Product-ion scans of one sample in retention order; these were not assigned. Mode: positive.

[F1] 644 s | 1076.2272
strong (>30%): 1076.232
medium (5-30%): 87.044 1048.733 1052.722 1053.220 1053.732 1073.252 1073.745 1074.246
weak (<5%): 200.122 417.250 795.544 880.242 1047.722 1048.235 1073.386 1073.649 1074.136

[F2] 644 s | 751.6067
strong (>30%): 751.605
medium (5-30%): 725.140 725.482 725.822 748.505 748.635 749.505 749.566 749.599 749.835
weak (<5%): 117.090 310.289 724.873 726.143 726.841 748.162 748.585 749.039

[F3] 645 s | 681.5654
strong (>30%): 337.105 365.137 366.138 681.565
medium (5-30%): 338.110 663.463 679.411 679.470
weak (<5%): 678.406 679.536

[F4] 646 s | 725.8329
strong (>30%): 725.830
medium (5-30%): 87.044 117.090 685.438 686.440 706.160 706.485 723.164 723.495 723.842 724.179
weak (<5%): 157.119 229.144 233.175 325.223 563.375 621.400 706.813

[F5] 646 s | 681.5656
strong (>30%): 337.104 365.134 681.564
medium (5-30%): 338.108 366.137 678.401
weak (<5%): 663.444 679.469

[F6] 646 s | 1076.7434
strong (>30%): 1076.740
medium (5-30%): 87.043 1048.248 1052.718 1073.249 1073.759 1073.826 1074.242 1074.773
weak (<5%): 273.209 331.231 417.249 677.449 1047.677 1047.733 1053.210 1072.731 1074.586

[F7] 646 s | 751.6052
strong (>30%): 751.605
medium (5-30%): 725.498 725.833 748.500 749.498 749.843
weak (<5%): 87.042 309.274 471.313 564.722 706.148 706.487 706.812 726.172 726.500 748.174 748.593 749.623

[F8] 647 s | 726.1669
strong (>30%): 726.166
medium (5-30%): 87.044 117.090 233.175 621.424 685.440 686.437 706.150 706.478 723.164 723.499 723.839 724.177 724.513
weak (<5%): 175.131 244.165 447.302 723.742

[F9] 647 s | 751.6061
strong (>30%): 751.606
medium (5-30%): 725.491 749.466 749.516
weak (<5%): 101.071 310.279 407.290 471.329 590.600 721.583 725.822 726.152 726.496 726.846 748.499 749.020 749.612 749.843

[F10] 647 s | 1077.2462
strong (>30%): 1075.725 1077.251
medium (5-30%): 1053.218 1073.238 1073.728 1073.774 1074.258 1074.767 1075.274
weak (<5%): 87.046 505.340 621.435 679.467 853.586 969.651 1048.209 1052.710 1052.752

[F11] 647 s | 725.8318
strong (>30%): 725.831
medium (5-30%): 87.043 175.133 685.433 686.441 723.166 723.502 723.838 724.185
weak (<5%): 99.079 117.091 186.123 200.120 302.209 325.219 438.288 621.412 706.484

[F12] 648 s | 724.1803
strong (>30%): 87.045 117.093 283.263 505.343 621.426 679.463 685.440 686.442 721.512 724.180
medium (5-30%): 247.829 389.248 438.291 447.291 525.351 706.160 718.503 721.636

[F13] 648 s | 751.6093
strong (>30%): 751.605
medium (5-30%): 725.499 725.831 726.166 748.497 749.503
weak (<5%): 471.277 725.135 726.460 726.511 726.836 727.164 748.149 748.600 749.030 749.442 749.595 749.840

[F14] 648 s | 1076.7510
strong (>30%): 1076.748
medium (5-30%): 87.043 1048.254 1073.749 1074.266 1074.771
weak (<5%): 157.125 203.128 505.363 680.461 706.453 795.553 835.549 853.580 911.608 1052.716 1073.257 1074.685

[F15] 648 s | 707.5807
strong (>30%): 365.135 707.581
medium (5-30%): 81.033 267.176 313.202 366.139 447.292 505.334 563.382 621.427 679.471 704.498 704.836 704.972 705.171 705.475 705.539 705.803

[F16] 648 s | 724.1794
strong (>30%): 87.043 117.090 283.266 438.293 447.297 679.467 685.432 721.497 724.181
medium (5-30%): 99.080 157.106 186.123 267.183 305.871 389.252 505.335 563.378 686.432

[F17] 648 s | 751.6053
strong (>30%): 751.607
medium (5-30%): 725.497 725.835 726.168 748.497
weak (<5%): 87.044 469.346 471.311 702.492 726.503 726.845 748.630 749.017 749.505 749.553 749.604 749.833 750.041

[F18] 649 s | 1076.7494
strong (>30%): 1076.748
medium (5-30%): 1073.246 1073.736 1074.269 1074.772
weak (<5%): 87.043 117.089 157.102 534.345 679.466 707.465 969.685 1040.697 1047.723 1053.215 1074.087 1074.897 1075.128

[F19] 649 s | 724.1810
strong (>30%): 117.089 305.871 438.286 525.356 685.433 724.177
medium (5-30%): 87.044 99.080 175.132 186.125 244.166 283.261 302.211 363.913 389.253 447.292 496.337 686.442

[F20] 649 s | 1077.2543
strong (>30%): 1075.726 1077.249
medium (5-30%): 1073.749 1074.262 1074.769 1075.261
weak (<5%): 117.091 177.121 186.126 621.418 679.458 737.494 1048.236 1048.745 1053.232 1073.219 1074.133 1075.372

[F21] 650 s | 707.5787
strong (>30%): 365.138 707.580
medium (5-30%): 99.081 117.090 366.142 438.285 447.294 704.495 705.472 705.804
weak (<5%): 233.175 247.827 325.220 344.903 367.143 467.309 639.529 705.170

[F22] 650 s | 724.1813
strong (>30%): 117.090 685.437 724.178
medium (5-30%): 87.044 99.080 175.132 186.125 244.166 267.179 305.872 363.914 389.251 409.267 447.290 467.309 496.329 679.466 718.504

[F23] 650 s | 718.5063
strong (>30%): 81.032 117.092 175.134 186.126 233.178 247.825 273.187 283.263 286.858 389.252 438.288 447.289 467.313 467.813 496.332 505.336 621.421 679.462

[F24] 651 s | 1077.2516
strong (>30%): 1077.253
medium (5-30%): 1074.264 1074.773 1075.277 1075.724
weak (<5%): 87.043 117.092 291.216 447.284 563.371 621.415 679.457 795.551 853.583 911.629 1027.726 1073.247 1073.740

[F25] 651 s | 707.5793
strong (>30%): 365.136 707.580
medium (5-30%): 366.138 525.348 639.524 704.484 704.981 705.465 705.806
weak (<5%): 99.076 137.108 157.122 247.834 447.298 496.326 704.827 705.171 705.544

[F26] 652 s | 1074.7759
strong (>30%): 1074.774
medium (5-30%): 115.074 117.088 175.135 215.146 447.285 448.307 505.332 563.378 621.412 679.458 737.500 771.076 796.548 853.585 911.628 970.683 1073.244

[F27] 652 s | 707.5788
strong (>30%): 365.138 707.581
medium (5-30%): 175.132 366.140 639.532 704.467 705.466 705.812
weak (<5%): 233.178 267.173 337.102 380.241 505.342 679.457 704.566 704.966 705.165 705.377

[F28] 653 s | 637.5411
strong (>30%): 637.538
weak (<5%): 87.047 200.122 283.269 311.290 325.198 337.103 357.241 569.309 590.380 622.661 632.177 634.411 634.484 634.537 634.570 635.409 635.504

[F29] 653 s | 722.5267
strong (>30%): 99.079 117.089 175.133 186.123 247.830 283.267 305.871 363.916 409.265 409.768 438.286 447.295 467.312 496.332 505.345 563.376 621.417 685.429

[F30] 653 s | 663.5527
strong (>30%): 663.552
medium (5-30%): 101.073 319.187 661.446 661.781
weak (<5%): 117.091 200.126 273.187 311.288 325.199 365.134 366.128 383.134 495.264 657.264 660.519 661.400 661.515

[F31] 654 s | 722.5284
strong (>30%): 117.091 175.133 313.197 325.221 380.244 389.250 409.267 438.286 447.292 467.306 496.837 505.337 525.853 554.372 563.376 621.419 679.458 685.432

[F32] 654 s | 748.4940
strong (>30%): 725.504 725.833 726.166 726.501 744.841 745.179
medium (5-30%): 309.281 609.484 724.775 726.838 744.494 745.500 745.852 746.416 746.461 746.518 746.649 748.504

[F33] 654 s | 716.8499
strong (>30%): 99.081 117.090 157.120 175.133 233.176 247.829 267.177 325.222 380.241 438.286 447.290 467.315 467.809 496.332 525.349 554.375 612.423 679.470

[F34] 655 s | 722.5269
strong (>30%): 99.079 117.091 175.132 233.175 364.249 383.259 389.253 409.267 438.287 447.292 467.306 467.812 496.329 505.337 554.373 563.377 679.465 685.440

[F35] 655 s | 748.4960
strong (>30%): 725.499 725.832 726.169 726.491 744.835
medium (5-30%): 233.174 309.276 327.228 703.532 726.834 744.512 745.176 745.500 745.551 745.848 746.645 746.858 748.486

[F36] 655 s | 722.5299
strong (>30%): 99.080 101.097 117.090 363.914 371.240 389.257 429.283 438.287 447.292 467.310 467.811 496.332 505.333 525.352 563.377 621.419 679.462 680.461

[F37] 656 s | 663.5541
strong (>30%): 663.554
medium (5-30%): 311.293 365.135 661.377 661.463 661.520 661.800 661.958
weak (<5%): 101.071 213.165 312.297 454.302 505.337 531.686 551.309 561.656 661.411 661.588

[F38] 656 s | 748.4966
strong (>30%): 725.496 725.831 726.170 745.171
medium (5-30%): 309.280 609.482 703.528 726.502 726.844 744.499 744.837 745.515 745.585 745.826 746.483 746.597 746.654 748.502

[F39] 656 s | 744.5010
strong (>30%): 725.497 725.836 726.169 744.502
medium (5-30%): 87.043 200.118 229.143 233.174 309.279 344.229 610.490 725.146 726.503 726.832 741.582 742.506 742.591 742.856

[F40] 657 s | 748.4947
strong (>30%): 703.525 725.498 725.837 726.173 726.497 744.835
medium (5-30%): 309.279 310.281 609.482 704.528 726.831 744.496 745.168 745.503 745.554 745.841 746.461 746.652

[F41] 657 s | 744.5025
strong (>30%): 725.497 725.836 742.842 744.503
medium (5-30%): 87.045 117.089 175.134 309.286 703.522 726.172 726.500 741.530 741.581 742.513
weak (<5%): 81.031 353.904 539.347 609.498

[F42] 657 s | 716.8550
strong (>30%): 81.032 175.135 186.124 247.833 267.180 305.874 380.247 389.251 409.268 409.770 438.288 447.292 496.334 496.835 505.338 525.353 563.377 679.453

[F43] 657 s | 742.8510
strong (>30%): 87.045 309.280 725.505 725.838 739.593 740.511 742.850
medium (5-30%): 258.168 322.903 573.069 609.475 671.616 679.466 684.945 738.834 739.534 740.175 740.618

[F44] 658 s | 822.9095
strong (>30%): 820.913 822.903
medium (5-30%): 87.043 287.198 364.257 438.294 447.299 467.818 496.329 525.352 554.881 726.168 795.547 803.237 820.250 820.584 821.053 821.255

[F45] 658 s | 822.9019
strong (>30%): 822.905
medium (5-30%): 305.848 466.301 467.310 496.331 505.339 725.843 803.231 803.560 818.550 819.585 819.895 820.219 820.569 820.910 821.073 821.247
weak (<5%): 389.263

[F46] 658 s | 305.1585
strong (>30%): 305.157
weak (<5%): 87.046 89.023 90.980 91.054 126.096 138.903 142.062 146.841 164.143 212.242 213.059 213.234 221.023 226.897 262.928 303.114 303.156

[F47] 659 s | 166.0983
strong (>30%): 124.086 166.096
medium (5-30%): 83.062 84.045
weak (<5%): 124.109 125.070 148.085

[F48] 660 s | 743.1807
strong (>30%): 87.043 725.499 725.833 726.166 741.191 741.515 743.177
medium (5-30%): 80.948 81.033 200.118 203.125 229.139 305.883 737.514 739.605 740.511 740.851 741.572

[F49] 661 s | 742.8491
strong (>30%): 725.503 725.833 739.517 740.503 742.847
medium (5-30%): 115.074 145.090 186.126 258.165 319.225 401.227 661.767 726.159 739.017 739.456 739.614 740.608 741.216

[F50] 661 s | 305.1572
strong (>30%): 305.158
medium (5-30%): 212.240 247.031
weak (<5%): 91.055 133.101 180.905 303.243

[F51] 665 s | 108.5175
strong (>30%): 86.007 87.005 95.011 96.010
medium (5-30%): 88.006 90.949 97.007 98.013 107.016

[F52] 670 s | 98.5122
strong (>30%): 87.004 96.010 97.010
medium (5-30%): 78.001 86.006 88.005 88.949 90.950 95.010

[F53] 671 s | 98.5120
strong (>30%): 87.004 96.010
medium (5-30%): 88.003 90.948 95.015 97.009
weak (<5%): 86.982

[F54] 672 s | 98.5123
strong (>30%): 87.004 96.009
medium (5-30%): 80.974 86.008 88.005 97.010
weak (<5%): 90.944

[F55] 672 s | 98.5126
strong (>30%): 87.003 96.009
medium (5-30%): 77.998 80.972 86.007 88.006 88.026 90.946 94.035 97.009
weak (<5%): 95.013

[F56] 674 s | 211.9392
strong (>30%): 105.031 149.059 188.925 211.940
medium (5-30%): 84.959 145.997 150.063 153.013 162.900 162.995 170.919 174.972 180.017 180.911 182.020 193.926 197.009 206.932

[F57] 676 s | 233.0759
strong (>30%): 105.035 211.939 233.077
medium (5-30%): 131.972 167.024 170.915 175.924 180.918 185.077 188.925 193.933 200.932 209.065 209.949 218.071 220.930 229.905 229.946

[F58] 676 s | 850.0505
strong (>30%): 808.000
medium (5-30%): 563.968 675.984 809.007 850.056
weak (<5%): 248.918 655.180 758.601 785.816 800.164 810.029

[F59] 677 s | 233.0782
strong (>30%): 170.913 188.924 211.941 233.075
medium (5-30%): 105.036 148.992 162.899 172.956 186.924 192.937 193.928 197.015 202.940 208.936 209.062 209.943 218.067 229.961

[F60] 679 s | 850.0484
strong (>30%): 808.002
medium (5-30%): 105.033 175.987 583.970 655.978 675.975 807.934 808.997 850.044
weak (<5%): 247.922 319.927 563.974 695.996

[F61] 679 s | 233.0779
strong (>30%): 211.941 233.080
medium (5-30%): 77.041 119.059 131.973 134.060 145.020 160.983 170.916 186.930 188.924 193.927 215.020 229.950
weak (<5%): 129.978 175.907 177.175 192.980

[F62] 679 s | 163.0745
strong (>30%): 105.032 163.076
medium (5-30%): 83.086 102.951 102.996 105.936 106.042 113.960 121.957 127.953 131.968 132.918 138.952 139.970 144.041 151.977 156.952 159.963

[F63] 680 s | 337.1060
strong (>30%): 337.106
medium (5-30%): 98.983 330.847
weak (<5%): 150.985 250.880 267.883 284.882 285.884 288.898 292.903 293.888 294.826 302.891 303.851 311.065 312.840 312.895 314.837

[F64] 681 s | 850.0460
strong (>30%): 808.001
medium (5-30%): 182.969 543.961 675.978 809.004 850.044
weak (<5%): 160.030 523.948 810.045

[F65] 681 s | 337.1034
strong (>30%): 337.105
medium (5-30%): 268.893 312.832 330.848
weak (<5%): 155.017 169.852 170.911 250.885 270.938 288.904 290.886 293.354 293.899 294.829 311.833 317.216 328.381 329.850

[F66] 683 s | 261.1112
strong (>30%): 261.108
medium (5-30%): 190.960 207.051 211.915 224.848 227.867 238.929 240.922
weak (<5%): 207.867 219.932 243.880

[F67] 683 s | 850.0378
strong (>30%): 808.003
medium (5-30%): 319.952 543.967 583.974 675.980 809.005 850.046
weak (<5%): 256.964 339.938 563.962 574.725 677.135 696.013 807.888

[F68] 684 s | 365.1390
strong (>30%): 365.135
medium (5-30%): 105.033 186.990 243.108 262.929 287.861 288.034 318.886 327.366 329.854
weak (<5%): 163.075 171.855 212.986 216.017 239.006 293.892 309.333 353.817

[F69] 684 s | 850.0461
strong (>30%): 808.002
medium (5-30%): 236.959 245.937 299.931 337.941 563.980 655.969 675.987 694.014 808.999 850.045
weak (<5%): 173.958 264.940 337.075 422.714 451.959 646.089 681.859

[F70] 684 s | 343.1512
strong (>30%): 163.075
medium (5-30%): 105.033 164.078
weak (<5%): 295.853

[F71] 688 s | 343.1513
strong (>30%): 163.074
medium (5-30%): 105.034 164.079

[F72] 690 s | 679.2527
strong (>30%): 337.109 365.135 366.141
medium (5-30%): 99.032 110.109 149.060 163.072 257.004 338.108 471.063 490.822 558.165 594.675 614.194 633.345 634.670 636.422 659.661

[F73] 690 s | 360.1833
strong (>30%): 163.075
medium (5-30%): 105.033 164.083 314.876
weak (<5%): 283.029 285.868 296.858

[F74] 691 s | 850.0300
strong (>30%): 808.000
medium (5-30%): 297.924 319.937 655.974 660.322 675.974 754.838 809.005
weak (<5%): 152.012 232.967 245.934 384.762 432.941 693.862

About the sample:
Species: Homo sapiens
Mass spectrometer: maXis
Sample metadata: material: feces
Title: Danone fermentation study
Repository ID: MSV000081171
